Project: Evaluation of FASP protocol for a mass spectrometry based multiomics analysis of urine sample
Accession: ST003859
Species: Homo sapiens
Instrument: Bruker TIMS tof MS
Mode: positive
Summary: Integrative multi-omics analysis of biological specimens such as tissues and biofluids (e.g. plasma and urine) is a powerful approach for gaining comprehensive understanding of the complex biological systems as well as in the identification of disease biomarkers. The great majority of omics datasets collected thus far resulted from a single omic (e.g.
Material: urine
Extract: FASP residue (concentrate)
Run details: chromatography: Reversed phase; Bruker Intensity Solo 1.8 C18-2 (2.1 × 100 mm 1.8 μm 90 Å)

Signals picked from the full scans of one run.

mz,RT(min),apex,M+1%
696.4311,7.74,2.5e3,43
239.1375,7.74,2.3e3,-
392.1522,7.75,3.0e3,37
245.1259,7.75,2.6e3,-
143.1053,7.75,2.6e3,-
61.0097,7.75,2.5e3,-
235.0945,7.75,2.2e3,-
77.0380,7.75,2.2e3,-
253.1413,7.76,5.8e3,17
370.2192,7.76,5.3e3,28
395.1301,7.76,4.3e3,32
441.1351,7.76,4.3e3,-
181.0843,7.76,3.8e3,-
1006.7854,7.76,3.8e3,146
125.0949,7.76,3.7e3,-
550.2596,7.76,3.0e3,40
397.1070,7.77,5.8e3,23
209.0789,7.77,5.4e3,-
431.0934,7.77,5.3e3,-
129.0646,7.77,5.2e3,-
268.1159,7.77,4.5e3,-
199.0947,7.77,3.3e3,-
225.1464,7.77,2.4e3,-
469.1644,7.77,2.1e3,-
240.1210,7.78,9.8e3,-
269.1470,7.78,9.1e3,-
147.0753,7.78,4.8e3,-
151.0738,7.78,3.8e3,-
193.0845,7.78,3.6e3,-
456.1837,7.78,2.7e3,34
290.1760,7.78,2.6e3,-
218.0794,7.78,2.3e3,-
316.1256,7.78,2.3e3,-
398.1773,7.78,2.2e3,-
279.1289,7.79,7.1e3,15
130.0639,7.79,6.1e3,-
297.1455,7.79,4.7e3,-
315.1561,7.79,4.2e3,36
354.2241,7.79,3.8e3,21
194.0797,7.79,3.5e3,-
111.0793,7.79,2.6e3,-
891.0819,7.79,2.1e3,-
333.1664,7.79,2.1e3,-
374.0811,7.80,9.1e3,19
369.1260,7.80,5.9e3,26
352.0995,7.80,4.7e3,-
340.1544,7.80,4.1e3,-
105.0326,7.80,2.8e3,-
509.1971,7.80,2.7e3,34
197.0789,7.80,2.6e3,-
58.0646,7.81,4.8e3,-
359.1283,7.81,3.6e3,27
235.1309,7.81,2.9e3,-
548.2657,7.81,2.9e3,31
315.1198,7.81,2.6e3,-
264.1232,7.81,2.1e3,-
343.2197,7.82,7.0e3,23
137.0584,7.82,4.8e3,-
305.1087,7.82,4.3e3,21
342.2607,7.82,3.5e3,27
316.2091,7.82,3.5e3,32
300.0872,7.82,2.3e3,-
116.0695,7.83,4.9e3,-
394.1936,7.83,3.5e3,31
265.1162,7.83,3.3e3,-
301.1730,7.83,2.9e3,-
251.1258,7.84,2.6e3,-
350.1568,7.85,8.4e3,20
376.1830,7.85,4.9e3,23
358.2190,7.85,4.1e3,-
221.1515,7.85,2.7e3,-
476.2446,7.85,2.1e3,-
626.2023,7.86,7.9e3,32
299.1250,7.86,3.4e3,30
427.1540,7.86,3.2e3,-
311.1938,7.87,5.1e3,16
494.1976,7.87,4.8e3,31
318.2246,7.88,6.1e3,27
55.0538,7.88,5.7e3,-
311.1457,7.88,5.3e3,21
329.1564,7.88,4.8e3,-
208.0929,7.88,3.6e3,20
346.2556,7.88,3.3e3,23
239.0871,7.88,3.1e3,-
293.1365,7.88,2.5e3,-
433.2030,7.88,2.4e3,-
239.1620,7.88,2.2e3,-
83.0850,7.89,8.8e3,-
387.1599,7.89,3.5e3,-
76.0387,7.89,2.4e3,-
306.1675,7.89,4.5e3,22
473.1951,7.89,4.2e3,-
399.1229,7.89,2.8e3,25
313.1763,7.89,2.3e3,-
193.1205,7.89,2.2e3,-
264.1600,7.89,2.2e3,-
237.1827,7.92,5.7e3,-
297.0878,7.92,4.0e3,18
195.0995,7.92,2.2e3,-
509.2353,7.92,5.1e3,-
304.1566,7.92,2.9e3,32
503.2846,7.92,2.8e3,-
219.1722,7.92,2.4e3,-
491.2230,7.92,2.2e3,38
286.1493,7.94,3.9e3,-
385.1435,7.94,3.4e3,33
268.1387,7.94,2.9e3,-
100.0748,7.95,6.8e3,-
471.2158,7.95,5.9e3,28
452.2420,7.95,4.1e3,32
315.1921,7.95,3.8e3,-
94.0312,7.95,3.5e3,-
107.0480,7.95,3.4e3,-
399.1624,7.95,3.1e3,-
182.0796,7.95,2.4e3,-
432.3069,7.95,2.3e3,-
393.1121,7.95,2.2e3,-
267.1205,7.96,9.2e3,16
60.0803,7.96,6.5e3,-
483.1427,7.96,3.0e3,25
485.2550,7.97,3.7e3,-
569.1745,7.97,2.4e3,-
376.2631,7.97,2.1e3,-
205.0841,7.98,1.1e4,15
286.6760,7.98,1.0e4,-
479.1870,7.98,9.8e3,-
303.1565,7.98,9.0e3,-
85.0278,7.98,8.0e3,-
223.0944,7.98,6.7e3,-
537.1550,7.98,5.1e3,-
265.1409,7.98,4.3e3,-
416.2972,7.98,3.5e3,21
467.2445,7.98,3.1e3,37
453.1820,7.98,2.7e3,31
559.1374,7.98,2.7e3,29
247.1305,7.98,2.6e3,25
219.0994,7.98,7.2e3,17
309.2243,7.98,6.3e3,22
237.1099,7.98,4.5e3,22
121.0271,7.98,3.7e3,-
501.1685,7.98,3.5e3,-
273.1650,7.98,3.1e3,-
428.1515,7.98,2.4e3,-
473.2277,7.99,6.0e3,31
252.1210,7.99,3.1e3,19
123.0793,7.99,2.9e3,-
502.2813,8.00,1.0e4,-
345.2030,8.00,3.8e3,-
291.1292,8.00,3.1e3,26
287.1440,8.03,8.6e3,-
757.3948,8.03,3.6e3,43
379.0993,8.04,2.4e3,40
293.0994,8.04,2.3e3,-
650.3695,8.04,2.2e3,-
389.2131,8.04,2.1e3,-
245.0902,8.04,2.1e3,-
262.2352,8.05,7.2e3,20
329.1200,8.05,5.0e3,22
273.0733,8.05,4.0e3,24
347.1813,8.05,2.9e3,32
177.1622,8.05,2.2e3,-
449.1039,8.06,5.6e3,-
407.1636,8.06,2.5e3,-
260.0916,8.06,2.3e3,-
351.1021,8.06,2.1e3,36
350.1571,8.07,5.0e3,28
229.0142,8.07,2.7e3,-
262.1052,8.07,2.5e3,-
44.0492,8.07,2.2e3,-
279.1299,8.07,2.2e3,-
289.0350,8.08,7.0e3,-
385.1822,8.08,6.4e3,-
191.1412,8.08,5.2e3,-
412.1865,8.08,3.3e3,27
257.1474,8.08,2.9e3,-
314.1387,8.08,2.6e3,-
209.1517,8.09,3.9e3,-
278.1029,8.09,3.3e3,-
153.0896,8.09,2.2e3,-
524.2521,8.09,2.2e3,-
372.2347,8.10,9.3e3,27
306.1676,8.10,3.6e3,25
192.1006,8.10,2.3e3,-
231.0617,8.10,2.2e3,-
46.0648,8.11,2.9e3,-
523.2491,8.12,6.1e3,-
192.0720,8.12,4.3e3,-
1007.1686,8.12,3.8e3,116
455.1505,8.12,3.4e3,-
305.1096,8.12,2.8e3,-
115.0380,8.12,2.4e3,-
426.2016,8.13,3.2e3,-
234.2044,8.13,3.1e3,-
599.3960,8.13,2.4e3,41
69.0328,8.13,2.2e3,-
180.1003,8.13,2.2e3,-
266.1001,8.14,8.7e3,-
130.0485,8.14,7.8e3,-
147.0752,8.14,6.6e3,13
129.0647,8.14,6.5e3,-
293.1434,8.14,5.9e3,-
432.3431,8.14,4.6e3,32
305.1828,8.14,4.6e3,22
254.1366,8.14,3.6e3,-
447.1933,8.14,2.6e3,33
90.0543,8.14,2.5e3,-
171.1363,8.15,5.1e3,-
473.1951,8.15,3.1e3,32
231.0998,8.15,2.2e3,-
475.2430,8.16,8.9e3,30
483.1431,8.16,8.4e3,23
285.1304,8.16,7.9e3,17
358.2554,8.16,7.0e3,22
249.1105,8.16,6.7e3,21
369.1488,8.16,5.6e3,24
207.0997,8.16,5.0e3,-
153.1259,8.16,4.1e3,-
235.0558,8.16,3.2e3,-
197.1268,8.16,3.2e3,-
260.1662,8.16,2.2e3,-
347.1673,8.17,4.9e3,20
229.1411,8.17,4.1e3,-
461.1613,8.17,2.2e3,-
209.0788,8.18,5.1e3,15
329.1565,8.18,3.3e3,-
413.2124,8.18,2.7e3,-
450.2266,8.18,2.5e3,-
385.1096,8.19,6.2e3,-
387.1589,8.19,4.5e3,-
193.0841,8.19,4.3e3,-
213.1576,8.19,4.2e3,-
281.1447,8.19,3.9e3,-
163.0739,8.19,3.5e3,-
421.1561,8.19,3.0e3,30
85.0277,8.19,2.5e3,-
332.2036,8.19,2.3e3,-
269.1874,8.19,2.3e3,-
281.0994,8.19,2.2e3,-
342.2243,8.19,2.2e3,-
450.1716,8.19,2.2e3,-
407.0910,8.19,2.2e3,-
349.0862,8.20,5.1e3,-
91.0534,8.20,4.9e3,-
242.1366,8.20,3.2e3,-
297.0878,8.20,2.8e3,-
391.0962,8.20,2.7e3,-
422.2246,8.20,2.5e3,-
468.2003,8.20,2.3e3,-
151.0737,8.20,2.2e3,-
134.0951,8.21,6.6e3,-
513.1322,8.21,5.6e3,-
249.1193,8.21,5.2e3,22
162.0899,8.21,4.3e3,-
149.0584,8.21,2.9e3,-
189.1465,8.21,2.6e3,-
498.2290,8.21,2.2e3,-
308.1496,8.22,4.5e3,-
508.1765,8.22,3.6e3,-
407.1298,8.22,2.4e3,-
425.1404,8.23,6.8e3,30
205.0841,8.23,6.2e3,-
223.0944,8.23,3.4e3,-
265.1045,8.23,3.1e3,-
481.1272,8.23,2.1e3,-
385.1433,8.24,3.5e3,-
505.2063,8.24,3.0e3,-
257.1873,8.24,2.5e3,-
311.1457,8.25,1.0e4,-
443.1506,8.25,5.3e3,31
303.1925,8.25,5.1e3,-
351.7486,8.25,2.3e3,32
509.1586,8.26,1.1e4,28
301.1157,8.26,6.0e3,-
294.1389,8.26,5.8e3,-
261.1099,8.26,3.7e3,-
345.1153,8.26,2.9e3,-
221.0776,8.26,2.8e3,-
331.2510,8.26,5.2e3,54
302.1003,8.26,2.6e3,-
452.3552,8.26,2.3e3,-
169.0843,8.26,2.1e3,-
393.1444,8.27,8.3e3,27
276.7254,8.27,7.5e3,34
491.1505,8.27,7.3e3,30
478.2602,8.27,5.8e3,34
351.2470,8.27,5.5e3,13
181.0841,8.27,3.4e3,-
123.0428,8.27,2.6e3,-
283.1146,8.27,2.4e3,-
346.2560,8.28,3.0e3,-
322.1988,8.28,3.0e3,-
399.1247,8.28,2.4e3,-
461.2244,8.29,4.6e3,36
504.2030,8.30,7.5e3,-
477.2587,8.30,5.2e3,-
360.2712,8.30,4.6e3,23
408.1905,8.30,4.4e3,-
67.0537,8.30,2.4e3,-
237.1117,8.30,2.2e3,-
249.1099,8.31,4.3e3,-
349.1979,8.31,3.0e3,-
183.1001,8.31,3.0e3,-
83.0486,8.31,2.6e3,-
387.1979,8.32,1.0e4,23
416.3485,8.32,6.3e3,38
527.2770,8.32,4.2e3,30
81.0692,8.32,4.0e3,-
449.2494,8.32,3.2e3,30
342.2245,8.32,2.3e3,-
487.1705,8.32,2.1e3,-
361.1974,8.33,4.9e3,35
297.2183,8.33,3.0e3,-
333.2025,8.33,2.4e3,-
149.1311,8.34,1.1e4,19
491.2596,8.34,8.0e3,-
424.2138,8.34,7.2e3,16
353.1563,8.34,3.9e3,22
315.2286,8.34,2.6e3,-
813.3676,8.34,2.5e3,58
255.2083,8.34,2.5e3,-
325.1619,8.34,2.5e3,28
310.2198,8.35,8.5e3,-
177.1259,8.35,6.7e3,15
79.0538,8.35,4.0e3,-
292.1884,8.35,2.9e3,24
229.1413,8.35,2.8e3,-
211.1310,8.35,2.6e3,-
445.1428,8.35,2.4e3,25
167.1417,8.35,2.1e3,-
203.0686,8.36,1.1e4,13
292.1154,8.36,8.6e3,-
85.0278,8.36,7.2e3,-
93.0692,8.36,3.6e3,-
287.1967,8.36,2.9e3,-
395.2502,8.36,2.4e3,-
539.2440,8.36,2.2e3,42
417.2082,8.37,7.5e3,22
457.2005,8.37,5.1e3,-
452.2432,8.37,3.5e3,31
498.2297,8.37,2.9e3,-
300.7033,8.38,6.6e3,-
60.0802,8.38,5.6e3,-
139.1102,8.38,3.0e3,-
233.1170,8.39,3.8e3,-
409.1475,8.39,2.3e3,-
332.1863,8.40,3.3e3,-
509.2336,8.40,2.8e3,40
517.1294,8.41,3.3e3,29
444.3069,8.42,8.9e3,35
468.2011,8.42,7.6e3,41
271.2029,8.42,4.8e3,26
361.1365,8.42,3.8e3,23
362.2507,8.42,3.1e3,21
241.1777,8.43,6.8e3,-
285.1824,8.43,5.9e3,-
363.2134,8.43,5.8e3,29
223.1673,8.43,5.3e3,-
326.2298,8.43,4.2e3,23
237.1828,8.43,3.6e3,-
235.1671,8.43,2.9e3,-
374.2505,8.43,2.6e3,-
450.1721,8.43,2.5e3,-
345.2713,8.43,2.2e3,-
402.2966,8.43,2.1e3,-
303.1928,8.44,1.2e4,21
321.2032,8.44,6.0e3,25
257.1878,8.44,5.2e3,23
289.0350,8.44,3.1e3,23
318.2072,8.44,2.7e3,-
369.1487,8.45,6.8e3,20
347.1668,8.45,5.4e3,33
303.1311,8.45,5.1e3,23
153.1260,8.45,4.6e3,-
329.1565,8.45,3.2e3,-
135.1155,8.45,2.9e3,-
497.2337,8.45,2.8e3,-
519.2156,8.45,2.8e3,34
213.0893,8.45,2.8e3,-
169.1210,8.45,2.6e3,-
514.2594,8.45,2.5e3,-
360.2708,8.45,2.4e3,24
165.0896,8.45,2.1e3,-
591.3123,8.46,1.1e4,36
430.3279,8.46,4.8e3,36
304.1154,8.47,3.2e3,-
344.2398,8.48,4.0e3,28
321.0914,8.48,3.6e3,-
383.0937,8.48,3.0e3,-
414.2268,8.48,3.0e3,-
246.0931,8.49,8.7e3,-
332.2282,8.49,4.8e3,-
409.1797,8.49,3.0e3,-
233.1513,8.49,2.3e3,-
787.3571,8.50,3.7e3,55
63.0224,8.51,4.0e3,-
507.2538,8.52,3.3e3,-
173.0545,8.52,3.0e3,-
525.2648,8.52,3.0e3,41
595.2449,8.52,2.7e3,-
349.2339,8.53,8.8e3,24
